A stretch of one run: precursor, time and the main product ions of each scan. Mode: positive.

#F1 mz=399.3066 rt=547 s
mz=399.308 int=100 / mz=132.994 int=8 / mz=397.326 int=6 / mz=82.946 int=6 / mz=231.056 int=6 / mz=163.005 int=5 / mz=302.826 int=5 / mz=329.197 int=5 / mz=80.956 int=5 / mz=184.901 int=5 / mz=355.166 int=5 / mz=105.009 int=4 / mz=147.006 int=4 / mz=251.124 int=4 / mz=189.051 int=4 / mz=353.238 int=4 / mz=352.800 int=4 / mz=377.998 int=4 / mz=182.894 int=4 / mz=201.070 int=4 / mz=227.072 int=4 / mz=350.871 int=4 / mz=252.172 int=3 / mz=331.929 int=3 / mz=332.997 int=3 / mz=381.190 int=3 / mz=387.006 int=3 / mz=118.966 int=3 / mz=309.707 int=3 / mz=227.958 int=3 / mz=273.916 int=3 / mz=282.886 int=3 / mz=284.820 int=3 / mz=289.988 int=3 / mz=329.149 int=3 / mz=340.157 int=3

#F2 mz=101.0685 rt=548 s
mz=101.070 int=100 / mz=98.007 int=3 / mz=83.084 int=2

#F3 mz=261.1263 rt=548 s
mz=261.129 int=100 / mz=173.991 int=12 / mz=126.029 int=10 / mz=214.109 int=8 / mz=153.043 int=7 / mz=198.103 int=6 / mz=161.066 int=6 / mz=242.116 int=5 / mz=92.978 int=5 / mz=107.966 int=5 / mz=158.963 int=5 / mz=231.906 int=5 / mz=176.104 int=4 / mz=108.986 int=4 / mz=172.107 int=4 / mz=165.108 int=4 / mz=203.135 int=4 / mz=220.086 int=4 / mz=201.085 int=3 / mz=90.973 int=3

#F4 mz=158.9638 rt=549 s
mz=90.976 int=100 / mz=158.966 int=7 / mz=99.056 int=5 / mz=95.943 int=3

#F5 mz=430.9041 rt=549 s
mz=226.951 int=100 / mz=429.373 int=66 / mz=429.286 int=43 / mz=170.034 int=29 / mz=90.977 int=27 / mz=158.964 int=27 / mz=429.327 int=27 / mz=428.322 int=22 / mz=165.094 int=19 / mz=166.096 int=18 / mz=184.884 int=18 / mz=334.064 int=15 / mz=191.100 int=15 / mz=168.028 int=14 / mz=249.119 int=12 / mz=361.038 int=12 / mz=327.817 int=10 / mz=345.082 int=10 / mz=428.241 int=10 / mz=319.267 int=10 / mz=428.162 int=10 / mz=122.015 int=10 / mz=159.970 int=9 / mz=177.092 int=9 / mz=173.053 int=9 / mz=221.982 int=9 / mz=233.020 int=9 / mz=124.042 int=8 / mz=183.057 int=8 / mz=295.083 int=8 / mz=361.177 int=8 / mz=216.900 int=8 / mz=213.979 int=7 / mz=258.005 int=7 / mz=261.102 int=7 / mz=321.143 int=7

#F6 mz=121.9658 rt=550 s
mz=121.965 int=100 / mz=80.943 int=7

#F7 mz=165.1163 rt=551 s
mz=124.087 int=100 / mz=125.079 int=18 / mz=148.088 int=13 / mz=123.091 int=10 / mz=123.074 int=6 / mz=82.028 int=6 / mz=83.064 int=6 / mz=150.055 int=6 / mz=149.099 int=6 / mz=107.058 int=5 / mz=120.080 int=4 / mz=147.009 int=3

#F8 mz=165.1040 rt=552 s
mz=124.087 int=100 / mz=148.089 int=22 / mz=107.062 int=14 / mz=83.062 int=13 / mz=147.089 int=10 / mz=126.067 int=7 / mz=82.065 int=6 / mz=108.047 int=5 / mz=125.092 int=5 / mz=149.070 int=4 / mz=124.046 int=4 / mz=81.043 int=4 / mz=80.946 int=3 / mz=126.089 int=3 / mz=119.973 int=3

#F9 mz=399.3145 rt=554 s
mz=397.298 int=100 / mz=202.126 int=61 / mz=226.945 int=50 / mz=184.896 int=49 / mz=189.116 int=46 / mz=284.810 int=46 / mz=233.073 int=44 / mz=255.996 int=44 / mz=339.989 int=44 / mz=299.145 int=43 / mz=397.168 int=43 / mz=231.956 int=42 / mz=97.067 int=39 / mz=213.010 int=39 / mz=397.340 int=39 / mz=191.011 int=38 / mz=157.004 int=36 / mz=265.109 int=36 / mz=393.133 int=36 / mz=117.092 int=35 / mz=128.107 int=35 / mz=233.025 int=35 / mz=83.878 int=33 / mz=310.158 int=31 / mz=158.954 int=29 / mz=152.007 int=28 / mz=185.893 int=28 / mz=217.041 int=28 / mz=397.248 int=28 / mz=147.007 int=26 / mz=269.105 int=25 / mz=269.859 int=25 / mz=331.107 int=24 / mz=343.172 int=24 / mz=353.223 int=24 / mz=354.175 int=24

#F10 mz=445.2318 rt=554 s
mz=443.331 int=100 / mz=107.968 int=23 / mz=443.241 int=20 / mz=309.044 int=16 / mz=226.953 int=15 / mz=100.110 int=14 / mz=237.106 int=14 / mz=278.837 int=12 / mz=216.020 int=12 / mz=226.098 int=12 / mz=101.076 int=11 / mz=376.941 int=11 / mz=170.033 int=10 / mz=411.805 int=10 / mz=206.868 int=10 / mz=80.946 int=9 / mz=95.087 int=9 / mz=302.108 int=9 / mz=389.251 int=9 / mz=415.209 int=9 / mz=302.044 int=8 / mz=319.159 int=8 / mz=175.072 int=8 / mz=184.889 int=8 / mz=198.824 int=8 / mz=250.913 int=8 / mz=259.036 int=8 / mz=331.951 int=8 / mz=243.013 int=8 / mz=299.151 int=8 / mz=400.243 int=8 / mz=311.178 int=7 / mz=341.186 int=7 / mz=350.920 int=7 / mz=392.953 int=7 / mz=195.963 int=7

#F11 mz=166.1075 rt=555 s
mz=124.087 int=100 / mz=148.085 int=22 / mz=125.070 int=8 / mz=149.076 int=3 / mz=120.076 int=3 / mz=121.079 int=2 / mz=80.050 int=2 / mz=135.001 int=2 / mz=122.083 int=2 / mz=123.881 int=2 / mz=163.831 int=2

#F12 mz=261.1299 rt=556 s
mz=261.128 int=100 / mz=90.977 int=18 / mz=126.028 int=16 / mz=206.145 int=6 / mz=259.188 int=5 / mz=188.107 int=5 / mz=175.096 int=4 / mz=200.092 int=4 / mz=173.110 int=4 / mz=201.111 int=4 / mz=90.959 int=4 / mz=222.115 int=4 / mz=126.004 int=3 / mz=138.087 int=3 / mz=91.981 int=3 / mz=130.970 int=3 / mz=158.096 int=3 / mz=191.021 int=3 / mz=202.122 int=3 / mz=135.002 int=2 / mz=217.126 int=2

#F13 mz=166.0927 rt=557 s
mz=166.097 int=100 / mz=124.087 int=73 / mz=125.077 int=8 / mz=148.089 int=3 / mz=84.049 int=2 / mz=121.967 int=2 / mz=148.045 int=2 / mz=149.088 int=2 / mz=83.052 int=2 / mz=126.108 int=2

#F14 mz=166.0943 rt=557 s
mz=166.096 int=100 / mz=124.086 int=70 / mz=125.073 int=4 / mz=148.085 int=3 / mz=84.044 int=3 / mz=125.097 int=3 / mz=81.044 int=2 / mz=83.061 int=2 / mz=149.063 int=2 / mz=121.083 int=1

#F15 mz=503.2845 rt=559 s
mz=503.283 int=100 / mz=184.889 int=32 / mz=501.327 int=21 / mz=501.277 int=19 / mz=90.976 int=12 / mz=457.283 int=11 / mz=233.007 int=9 / mz=268.965 int=9 / mz=175.035 int=9 / mz=95.049 int=8 / mz=390.912 int=8 / mz=321.919 int=8 / mz=388.818 int=8 / mz=333.180 int=8 / mz=349.247 int=7 / mz=374.165 int=7 / mz=437.197 int=7 / mz=234.018 int=7 / mz=293.904 int=7 / mz=501.395 int=7 / mz=160.970 int=7 / mz=232.892 int=7 / mz=285.807 int=7 / mz=365.151 int=7 / mz=163.000 int=6 / mz=239.038 int=6 / mz=337.096 int=6 / mz=367.080 int=6 / mz=132.981 int=6 / mz=320.857 int=6 / mz=371.221 int=6 / mz=443.474 int=6 / mz=500.362 int=6 / mz=185.999 int=6 / mz=196.963 int=6 / mz=282.177 int=6

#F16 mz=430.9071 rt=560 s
mz=226.949 int=100 / mz=429.280 int=47 / mz=90.976 int=40 / mz=429.318 int=31 / mz=428.299 int=26 / mz=428.241 int=17 / mz=184.890 int=11 / mz=198.116 int=11 / mz=428.491 int=11 / mz=429.373 int=10 / mz=429.249 int=10 / mz=158.965 int=10 / mz=409.047 int=9 / mz=368.125 int=8 / mz=302.960 int=8 / mz=365.105 int=8 / mz=365.141 int=8 / mz=383.271 int=8 / mz=274.963 int=8 / mz=216.917 int=8 / mz=257.080 int=8 / mz=362.345 int=7 / mz=261.053 int=7 / mz=398.405 int=7 / mz=135.003 int=6 / mz=185.885 int=6 / mz=257.009 int=6 / mz=287.090 int=6 / mz=296.111 int=6 / mz=227.956 int=6 / mz=348.922 int=6 / mz=106.954 int=6 / mz=151.071 int=6 / mz=233.023 int=6 / mz=291.003 int=6 / mz=299.147 int=6

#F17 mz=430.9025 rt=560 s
mz=226.951 int=100 / mz=429.281 int=49 / mz=158.965 int=34 / mz=428.308 int=25 / mz=90.974 int=19 / mz=205.128 int=9 / mz=429.226 int=9 / mz=303.966 int=9 / mz=163.001 int=8 / mz=328.134 int=8 / mz=217.071 int=7 / mz=316.961 int=7 / mz=306.004 int=6 / mz=388.032 int=6 / mz=107.967 int=6 / mz=295.885 int=6 / mz=184.889 int=6 / mz=286.983 int=6 / mz=295.108 int=6 / mz=146.961 int=6 / mz=140.070 int=5 / mz=196.065 int=5 / mz=277.050 int=5 / mz=362.938 int=5 / mz=303.939 int=5 / mz=305.097 int=5 / mz=428.222 int=4 / mz=123.034 int=4 / mz=278.176 int=4 / mz=428.736 int=4

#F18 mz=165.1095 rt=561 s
mz=124.086 int=100 / mz=165.112 int=46 / mz=125.085 int=10 / mz=148.087 int=10 / mz=107.058 int=9 / mz=124.066 int=7 / mz=123.093 int=3 / mz=125.926 int=3 / mz=83.058 int=3 / mz=84.047 int=3 / mz=122.085 int=3 / mz=107.961 int=3 / mz=122.061 int=3 / mz=81.042 int=2 / mz=147.084 int=2

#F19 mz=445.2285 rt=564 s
mz=443.336 int=100 / mz=443.298 int=27 / mz=399.234 int=23 / mz=226.947 int=20 / mz=443.232 int=20 / mz=158.964 int=15 / mz=209.024 int=9 / mz=403.121 int=9 / mz=157.043 int=9 / mz=331.940 int=8 / mz=315.105 int=8 / mz=442.997 int=8 / mz=370.187 int=8 / mz=123.043 int=7 / mz=137.052 int=7 / mz=259.030 int=7 / mz=309.126 int=7 / mz=370.231 int=7 / mz=237.169 int=7 / mz=241.041 int=7 / mz=309.055 int=7 / mz=90.976 int=6 / mz=162.996 int=6 / mz=195.971 int=6 / mz=377.196 int=6 / mz=407.999 int=6 / mz=298.898 int=6 / mz=310.833 int=6 / mz=353.169 int=6 / mz=209.074 int=5 / mz=363.015 int=5 / mz=243.941 int=5 / mz=274.951 int=5 / mz=290.111 int=5 / mz=297.956 int=5 / mz=213.979 int=4

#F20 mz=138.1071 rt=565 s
mz=120.040 int=100 / mz=116.958 int=92

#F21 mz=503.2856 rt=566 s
mz=503.284 int=100 / mz=501.333 int=39 / mz=457.279 int=18 / mz=501.377 int=17 / mz=345.387 int=17 / mz=253.876 int=13 / mz=195.969 int=12 / mz=366.118 int=12 / mz=355.073 int=11 / mz=379.918 int=11 / mz=438.275 int=11 / mz=411.270 int=10 / mz=268.964 int=10 / mz=320.847 int=10 / mz=369.102 int=9 / mz=445.272 int=9 / mz=233.006 int=9 / mz=484.466 int=9 / mz=284.814 int=8 / mz=357.137 int=8 / mz=455.013 int=8 / mz=228.961 int=8 / mz=246.113 int=8 / mz=252.865 int=8 / mz=264.275 int=8 / mz=436.976 int=8 / mz=501.511 int=8 / mz=168.036 int=8 / mz=190.018 int=8 / mz=309.175 int=8 / mz=437.210 int=7 / mz=235.046 int=7 / mz=253.086 int=7 / mz=148.009 int=7 / mz=251.027 int=7 / mz=311.123 int=7

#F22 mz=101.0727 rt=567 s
mz=101.071 int=100 / mz=84.084 int=2

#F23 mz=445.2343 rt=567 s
mz=445.234 int=100 / mz=443.335 int=66 / mz=443.230 int=23 / mz=218.918 int=11 / mz=389.172 int=9 / mz=181.082 int=9 / mz=399.239 int=9 / mz=87.047 int=8 / mz=179.066 int=7 / mz=275.877 int=6 / mz=259.054 int=6 / mz=277.040 int=6 / mz=239.134 int=5 / mz=315.179 int=5 / mz=128.952 int=5 / mz=176.101 int=5 / mz=443.002 int=5 / mz=385.215 int=5 / mz=385.036 int=5 / mz=400.984 int=5 / mz=249.918 int=4 / mz=414.897 int=4 / mz=80.947 int=4 / mz=115.074 int=4 / mz=216.920 int=4 / mz=225.092 int=4 / mz=286.917 int=4 / mz=313.883 int=4 / mz=379.159 int=4 / mz=175.032 int=4 / mz=442.326 int=4 / mz=168.994 int=4 / mz=375.975 int=4 / mz=389.280 int=4 / mz=396.971 int=4 / mz=101.073 int=4

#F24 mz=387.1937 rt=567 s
mz=387.199 int=100 / mz=385.260 int=42 / mz=169.029 int=19 / mz=385.185 int=17 / mz=255.119 int=13 / mz=190.017 int=8 / mz=117.072 int=7 / mz=216.929 int=7 / mz=239.090 int=6 / mz=251.878 int=6 / mz=252.885 int=6 / mz=233.035 int=6 / mz=101.073 int=6 / mz=81.072 int=6 / mz=90.978 int=6 / mz=289.138 int=6 / mz=299.088 int=5 / mz=123.037 int=5 / mz=345.998 int=5 / mz=80.948 int=5 / mz=271.130 int=5 / mz=121.062 int=5 / mz=173.985 int=5 / mz=218.916 int=5 / mz=259.918 int=5 / mz=235.956 int=4 / mz=244.838 int=4 / mz=152.000 int=4 / mz=319.136 int=4 / mz=333.202 int=4 / mz=318.998 int=4

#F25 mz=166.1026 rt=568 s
mz=124.087 int=100 / mz=148.087 int=12 / mz=84.045 int=8 / mz=125.079 int=7 / mz=126.074 int=4 / mz=149.073 int=2 / mz=150.067 int=2

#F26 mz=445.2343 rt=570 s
mz=445.234 int=100 / mz=443.332 int=61 / mz=443.233 int=15 / mz=389.158 int=12 / mz=371.929 int=9 / mz=331.910 int=8 / mz=255.056 int=7 / mz=148.013 int=6 / mz=399.234 int=6 / mz=253.147 int=6 / mz=400.187 int=6 / mz=353.231 int=6 / mz=157.087 int=6 / mz=189.076 int=6 / mz=218.970 int=6 / mz=219.003 int=5 / mz=295.183 int=5 / mz=369.137 int=5 / mz=117.088 int=5 / mz=346.186 int=5 / mz=443.160 int=5 / mz=82.945 int=5 / mz=126.030 int=5 / mz=179.064 int=5 / mz=289.147 int=5 / mz=344.171 int=5 / mz=181.075 int=4 / mz=213.981 int=4 / mz=281.103 int=4 / mz=312.209 int=4 / mz=349.151 int=4 / mz=356.124 int=4 / mz=187.039 int=4 / mz=237.139 int=4 / mz=315.183 int=4 / mz=90.974 int=4

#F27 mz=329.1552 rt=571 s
mz=329.157 int=100 / mz=149.060 int=59 / mz=90.977 int=26 / mz=197.076 int=15 / mz=138.057 int=13 / mz=158.927 int=11 / mz=101.063 int=10 / mz=106.091 int=9 / mz=207.122 int=9 / mz=169.032 int=8 / mz=82.933 int=8 / mz=125.093 int=8 / mz=130.086 int=8 / mz=283.161 int=8 / mz=217.018 int=8 / mz=91.977 int=7 / mz=159.960 int=7 / mz=255.109 int=7 / mz=123.044 int=7 / mz=222.107 int=7 / mz=135.014 int=6 / mz=271.152 int=6 / mz=273.112 int=6 / mz=80.947 int=6 / mz=171.015 int=6 / mz=270.147 int=6 / mz=195.969 int=6 / mz=285.146 int=6 / mz=327.137 int=5 / mz=183.027 int=5 / mz=183.099 int=5 / mz=188.112 int=5 / mz=239.230 int=5 / mz=299.126 int=5 / mz=125.016 int=4 / mz=148.069 int=4

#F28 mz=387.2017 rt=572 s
mz=387.197 int=100 / mz=385.252 int=47 / mz=385.290 int=23 / mz=216.926 int=21 / mz=169.031 int=12 / mz=342.197 int=8 / mz=223.972 int=8 / mz=259.944 int=7 / mz=183.102 int=7 / mz=342.022 int=7 / mz=343.908 int=7 / mz=95.085 int=6 / mz=133.082 int=6 / mz=350.226 int=6 / mz=112.057 int=6 / mz=123.940 int=6 / mz=385.185 int=6 / mz=123.035 int=6 / mz=340.261 int=6 / mz=256.134 int=6 / mz=90.977 int=5 / mz=198.958 int=5 / mz=245.036 int=5 / mz=333.164 int=5 / mz=178.119 int=5 / mz=258.988 int=5 / mz=255.121 int=5 / mz=341.192 int=5 / mz=241.971 int=5 / mz=320.867 int=5 / mz=137.059 int=4 / mz=169.007 int=4 / mz=183.059 int=4 / mz=195.021 int=4 / mz=319.182 int=4 / mz=170.025 int=4

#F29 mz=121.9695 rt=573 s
mz=121.967 int=100 / mz=122.095 int=70 / mz=122.070 int=26

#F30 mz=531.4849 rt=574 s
mz=531.488 int=100 / mz=226.950 int=46 / mz=90.979 int=17 / mz=158.962 int=15 / mz=529.422 int=15 / mz=436.950 int=10 / mz=337.111 int=8 / mz=234.025 int=8 / mz=529.300 int=7 / mz=414.967 int=7 / mz=216.919 int=7 / mz=191.018 int=6 / mz=489.308 int=6 / mz=213.979 int=6 / mz=235.963 int=6 / mz=362.919 int=6 / mz=325.092 int=6 / mz=458.325 int=6 / mz=128.079 int=6 / mz=348.971 int=5 / mz=366.972 int=5 / mz=443.278 int=5 / mz=152.005 int=5 / mz=309.130 int=5 / mz=228.041 int=5 / mz=367.944 int=5 / mz=380.156 int=5 / mz=397.187 int=5 / mz=192.096 int=5 / mz=316.197 int=5 / mz=529.343 int=5 / mz=366.123 int=4 / mz=368.942 int=4 / mz=226.986 int=4 / mz=233.019 int=4 / mz=295.899 int=4

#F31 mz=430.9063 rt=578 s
mz=226.951 int=100 / mz=429.285 int=61 / mz=429.313 int=36 / mz=158.963 int=34 / mz=90.976 int=27 / mz=428.301 int=24 / mz=429.250 int=14 / mz=211.105 int=12 / mz=365.137 int=11 / mz=226.029 int=10 / mz=195.977 int=10 / mz=231.068 int=9 / mz=427.943 int=9 / mz=112.048 int=8 / mz=101.065 int=8 / mz=172.970 int=8 / mz=295.078 int=8 / mz=295.883 int=7 / mz=429.362 int=7 / mz=116.987 int=7 / mz=193.045 int=7 / mz=205.030 int=7 / mz=239.134 int=7 / mz=383.283 int=7 / mz=80.946 int=6 / mz=429.188 int=6 / mz=87.045 int=6 / mz=198.116 int=6 / mz=294.941 int=6 / mz=282.122 int=6 / mz=160.974 int=6 / mz=231.988 int=6 / mz=382.976 int=6 / mz=226.917 int=5 / mz=373.201 int=5 / mz=260.160 int=5

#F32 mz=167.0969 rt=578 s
mz=124.087 int=100 / mz=167.097 int=26 / mz=125.081 int=13 / mz=84.044 int=4 / mz=85.040 int=4 / mz=126.073 int=4 / mz=123.081 int=4 / mz=124.932 int=3 / mz=108.937 int=3 / mz=81.043 int=3 / mz=83.062 int=3 / mz=151.012 int=2 / mz=82.022 int=2

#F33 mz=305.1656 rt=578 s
mz=169.038 int=100 / mz=170.028 int=93 / mz=190.017 int=83 / mz=87.979 int=63 / mz=119.085 int=52 / mz=91.054 int=49 / mz=303.141 int=49 / mz=188.037 int=39 / mz=184.134 int=37 / mz=251.164 int=37 / mz=151.012 int=35 / mz=149.112 int=32 / mz=165.123 int=32 / mz=212.235 int=32 / mz=80.948 int=31 / mz=170.005 int=29 / mz=221.106 int=29 / mz=238.082 int=29 / mz=240.076 int=29 / mz=171.993 int=28 / mz=259.134 int=28 / mz=155.964 int=27 / mz=216.003 int=27 / mz=232.214 int=27 / mz=168.030 int=25 / mz=104.004 int=23 / mz=191.018 int=23 / mz=113.051 int=21 / mz=175.000 int=21

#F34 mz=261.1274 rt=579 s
mz=261.130 int=100 / mz=126.026 int=27 / mz=90.977 int=27 / mz=217.012 int=10 / mz=178.130 int=10 / mz=167.107 int=7 / mz=158.962 int=7 / mz=121.078 int=7 / mz=213.038 int=7 / mz=97.078 int=6 / mz=150.074 int=6 / mz=219.127 int=6 / mz=254.166 int=6 / mz=189.087 int=6 / mz=189.110 int=6 / mz=233.116 int=5 / mz=202.075 int=5 / mz=192.012 int=5 / mz=191.971 int=4

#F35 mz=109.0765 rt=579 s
mz=109.077 int=100 / mz=91.053 int=6 / mz=107.014 int=5

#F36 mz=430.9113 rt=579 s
mz=226.948 int=100 / mz=429.281 int=48 / mz=429.314 int=36 / mz=90.977 int=34 / mz=158.963 int=27 / mz=428.302 int=18 / mz=365.128 int=12 / mz=276.951 int=11 / mz=102.076 int=9 / mz=219.023 int=9 / mz=295.116 int=9 / mz=317.873 int=9 / mz=169.033 int=8 / mz=301.201 int=8 / mz=233.016 int=7 / mz=429.200 int=7 / mz=111.076 int=7 / mz=226.060 int=7 / mz=333.155 int=7 / mz=339.133 int=7 / mz=362.906 int=7 / mz=371.216 int=6 / mz=227.957 int=6 / mz=313.181 int=6 / mz=320.989 int=6 / mz=363.065 int=6 / mz=87.976 int=6 / mz=408.983 int=6 / mz=196.098 int=6 / mz=303.123 int=6 / mz=385.850 int=6 / mz=401.278 int=5 / mz=413.109 int=5 / mz=372.029 int=5 / mz=147.015 int=5 / mz=235.963 int=5

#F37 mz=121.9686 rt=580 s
mz=121.967 int=100 / mz=82.066 int=6 / mz=79.055 int=6

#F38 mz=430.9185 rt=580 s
mz=226.952 int=100 / mz=90.978 int=33 / mz=158.960 int=31 / mz=428.311 int=25 / mz=429.316 int=25 / mz=429.282 int=19 / mz=355.169 int=9 / mz=428.228 int=8 / mz=429.364 int=8 / mz=170.191 int=7 / mz=161.015 int=7 / mz=390.054 int=7 / mz=175.061 int=7 / mz=290.108 int=7 / mz=233.025 int=6 / mz=295.146 int=6 / mz=133.004 int=6 / mz=135.007 int=6 / mz=361.083 int=6 / mz=87.983 int=6 / mz=227.961 int=6 / mz=261.077 int=6 / mz=385.159 int=6 / mz=82.944 int=6 / mz=170.032 int=6 / mz=190.018 int=6 / mz=195.975 int=6 / mz=101.022 int=5 / mz=250.947 int=5 / mz=298.335 int=5 / mz=361.185 int=5 / mz=161.126 int=5 / mz=313.196 int=5 / mz=196.010 int=5 / mz=223.098 int=5 / mz=314.841 int=5

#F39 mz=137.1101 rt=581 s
mz=137.108 int=100 / mz=128.913 int=9 / mz=83.062 int=6 / mz=121.069 int=6 / mz=110.094 int=5

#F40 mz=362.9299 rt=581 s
mz=226.952 int=100 / mz=90.976 int=78 / mz=158.963 int=54 / mz=361.136 int=21 / mz=80.953 int=12 / mz=163.071 int=11 / mz=361.190 int=7 / mz=153.063 int=7 / mz=161.026 int=7 / mz=305.106 int=6 / mz=94.074 int=6 / mz=307.091 int=6 / mz=240.991 int=5 / mz=303.238 int=5 / mz=176.978 int=5 / mz=315.183 int=5 / mz=228.115 int=5 / mz=105.006 int=4 / mz=249.068 int=4 / mz=311.129 int=4 / mz=361.105 int=4 / mz=361.366 int=4 / mz=305.170 int=4

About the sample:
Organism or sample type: Homo sapiens
MS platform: impact
Study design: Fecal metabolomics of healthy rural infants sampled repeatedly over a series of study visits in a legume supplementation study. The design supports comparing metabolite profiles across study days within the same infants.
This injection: material: feces; clinical group: healthy; method: C18 reverse phase, ESI positive, Maxis Impact HD; extract: ethanol-water (9:1); time: day 18
Data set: Malawi Legume Study
